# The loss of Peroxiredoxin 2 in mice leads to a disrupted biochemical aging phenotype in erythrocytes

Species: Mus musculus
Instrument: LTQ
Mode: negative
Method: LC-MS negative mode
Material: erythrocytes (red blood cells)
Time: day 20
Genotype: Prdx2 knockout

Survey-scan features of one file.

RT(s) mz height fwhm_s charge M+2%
38 233.0 5.3e3 2 - -
38 365.0 3.7e3 3 - -
38 249.0 3.6e3 4 - -
38 340.0 3.0e3 3 - -
38 174.1 2.9e3 3 - -
38 176.0 2.9e3 2 - -
38 238.2 2.5e3 2 - -
38 236.0 2.4e3 2 - -
39 160.1 7.6e3 3 - -
39 380.2 7.2e3 2 - -
39 367.5 5.0e3 2 - -
39 168.0 4.2e3 2 - -
39 295.8 3.1e3 2 - -
39 181.9 1.4e4 2 - -
39 381.9 1.2e4 2 - -
39 327.0 1.2e4 4 - -
39 409.2 1.1e4 2 - -
39 199.9 8.5e3 2 - -
39 221.2 3.5e3 2 - -
40 330.0 1.6e4 8 - -
40 140.3 1.1e4 2 - -
40 148.1 9.5e3 5 - -
41 395.8 1.6e4 1 - -
41 159.0 1.5e4 5 - -
41 227.0 1.5e4 2 - -
41 481.7 1.5e4 3 - -
41 294.7 1.4e4 2 - -
41 336.6 1.4e4 1 - -
41 548.9 1.4e4 3 - -
41 560.6 1.2e4 5 - -
41 298.9 1.2e4 3 - -
41 380.8 1.2e4 3 - -
41 103.1 1.1e4 1 - -
41 483.9 1.1e4 5 - -
41 397.9 1.1e4 3 - -
41 202.3 1.0e4 2 - -
41 296.6 9.6e3 2 - -
41 320.0 1.6e4 3 - -
41 485.7 1.6e4 4 - -
41 352.8 1.6e4 5 - -
41 288.9 1.5e4 5 - -
41 445.6 1.5e4 2 - -
41 839.5 1.5e4 4 - -
41 330.7 1.5e4 2 - -
41 535.5 1.4e4 4 - -
41 436.6 1.4e4 5 - -
41 403.7 1.3e4 3 - -
41 108.1 1.3e4 4 - -
41 386.8 1.3e4 5 - -
41 778.5 1.2e4 3 - -
41 761.1 1.2e4 2 - -
41 262.8 1.2e4 5 - -
41 438.4 1.2e4 2 - -
41 765.3 1.6e4 4 - -
41 311.9 1.5e4 5 - -
41 699.3 1.5e4 3 - -
41 530.6 1.5e4 5 - -
41 552.8 1.5e4 5 - -
41 529.9 1.4e4 5 - -
41 547.7 1.3e4 3 - -
41 859.1 1.3e4 2 - -
41 471.0 1.3e4 2 - -
41 748.9 9.6e3 6 - -
41 131.1 9.1e3 9 - -
41 116.1 9.1e3 5 - -
42 459.7 1.6e4 7 - -
42 561.7 1.5e4 5 - -
42 486.8 1.5e4 3 - -
42 598.0 1.5e4 3 - -
42 797.0 1.5e4 4 - -
42 528.7 1.5e4 4 - -
42 840.1 1.5e4 3 - -
42 523.2 1.4e4 4 - -
42 794.6 1.3e4 3 - -
42 531.5 1.3e4 5 - -
42 744.4 1.3e4 3 - -
42 334.1 1.3e4 3 - -
42 759.6 1.2e4 3 - -
42 413.9 1.2e4 5 - -
42 983.5 9.1e3 3 - -
42 715.6 1.5e4 3 - -
42 764.7 1.4e4 3 - -
42 704.0 1.4e4 5 - -
42 858.3 1.3e4 2 - -
42 766.5 1.3e4 3 - -
42 845.0 1.3e4 3 - -
42 932.7 1.3e4 3 - -
42 842.0 1.2e4 5 - -
42 337.9 1.2e4 3 - -
42 849.6 1.1e4 4 - -
42 913.6 1.1e4 2 - -
42 438.9 9.4e3 6 - -
42 297.0 9.2e3 5 - -
43 496.9 1.6e4 3 - -
43 802.0 1.6e4 3 - -
43 754.0 1.5e4 5 - -
43 909.3 1.5e4 3 - -
43 707.3 1.5e4 2 - -
43 687.4 1.4e4 5 - -
43 758.7 1.4e4 3 - -
43 875.4 1.3e4 3 - -
43 614.1 1.3e4 5 - -
43 848.1 1.3e4 3 - -
43 545.9 1.2e4 5 - -
43 926.4 1.2e4 3 - -
43 785.2 1.1e4 3 - -
43 780.5 1.1e4 4 - -
43 624.9 1.1e4 3 - -
43 394.0 1.1e4 3 - -
43 918.1 1.0e4 3 - -
43 864.7 9.9e3 3 - -
43 963.8 9.6e3 5 - -
43 621.0 9.4e3 3 - -
43 921.5 8.7e3 3 - -
43 139.1 8.5e3 5 - -
43 323.8 1.6e4 3 - -
43 639.2 1.6e4 5 - -
43 568.8 1.5e4 2 - -
43 760.6 1.5e4 3 - -
43 827.3 1.4e4 5 - -
43 607.8 1.3e4 4 - -
43 762.6 1.3e4 3 - -
43 696.1 1.3e4 6 - -
43 832.8 1.2e4 3 - -
43 627.1 1.2e4 2 - -
43 162.1 1.2e4 5 - -
43 330.9 1.2e4 2 - -
43 367.9 1.1e4 6 - -
43 839.1 1.0e4 3 - -
43 863.6 1.0e4 2 - -
43 652.9 1.0e4 4 - -
43 901.5 9.7e3 3 - -
44 728.1 1.6e4 3 - -
44 470.6 1.4e4 2 - -
44 796.0 1.4e4 3 - -
44 815.8 1.4e4 3 - -
44 532.2 1.3e4 2 - -
44 133.1 1.2e4 8 - -
44 128.3 1.1e4 2 - -
44 778.0 1.1e4 2 - -
44 226.0 9.8e3 3 - -
44 541.0 9.8e3 6 - -
44 699.7 9.7e3 2 - -
44 471.7 8.8e3 2 - -
44 761.2 1.3e4 1 - -
44 684.0 1.2e4 3 - -
44 542.1 1.0e4 1 - -
44 148.4 1.0e4 2 - -
44 117.2 8.5e3 4 - -
44 503.0 7.9e3 2 - -
44 535.9 8.5e3 1 - -
44 309.1 6.9e3 3 - -
44 670.8 6.0e3 2 - -
45 427.8 1.3e4 3 - -
45 341.0 5.1e3 3 - -
45 203.0 5.1e3 1 - -
45 243.0 3.5e3 2 - -
45 342.7 2.7e3 2 - -
45 579.3 2.2e3 2 - -
46 154.1 1.5e4 3 - -
46 155.1 6.9e3 4 - -
46 249.0 5.5e3 3 - -
46 321.0 5.5e3 2 - -
46 335.9 3.8e3 2 - -
46 316.5 2.3e3 4 - -
46 379.1 1.9e3 2 - -
46 401.0 7.6e3 4 1 -
46 290.2 7.0e3 3 - -
46 220.1 4.2e3 2 - -
46 257.1 3.1e3 3 - -
46 274.9 2.7e3 3 - -
46 365.2 2.4e3 2 - -
46 118.2 2.3e3 9 - -
46 479.7 2.0e3 3 - -
46 333.0 1.6e3 3 - -
47 377.1 6.9e3 4 - -
47 400.1 5.4e3 2 - -
47 384.0 2.5e3 3 - -
47 297.4 2.3e3 14 - -
47 304.1 2.0e3 1 - -
47 477.2 1.8e3 2 - -
47 114.2 8.2e3 2 - -
47 352.3 1.7e3 4 - -
47 451.5 1.7e3 2 - -
47 292.3 1.4e3 2 - -
47 140.1 3.1e3 7 - -
47 142.2 2.6e3 3 - -
47 326.7 2.3e3 2 - -
47 216.3 1.7e3 8 - -
47 204.1 1.4e3 3 - -
48 253.1 1.1e4 3 - -
48 207.0 3.8e3 4 - -
48 209.1 3.6e3 5 - -
48 299.2 2.0e3 5 - -
49 254.3 4.6e3 5 - -
49 228.1 1.2e4 4 - -
49 100.2 3.2e3 28 - -
49 210.2 2.0e3 2 - -
49 312.1 1.9e3 4 - -
49 126.1 1.4e3 5 - -
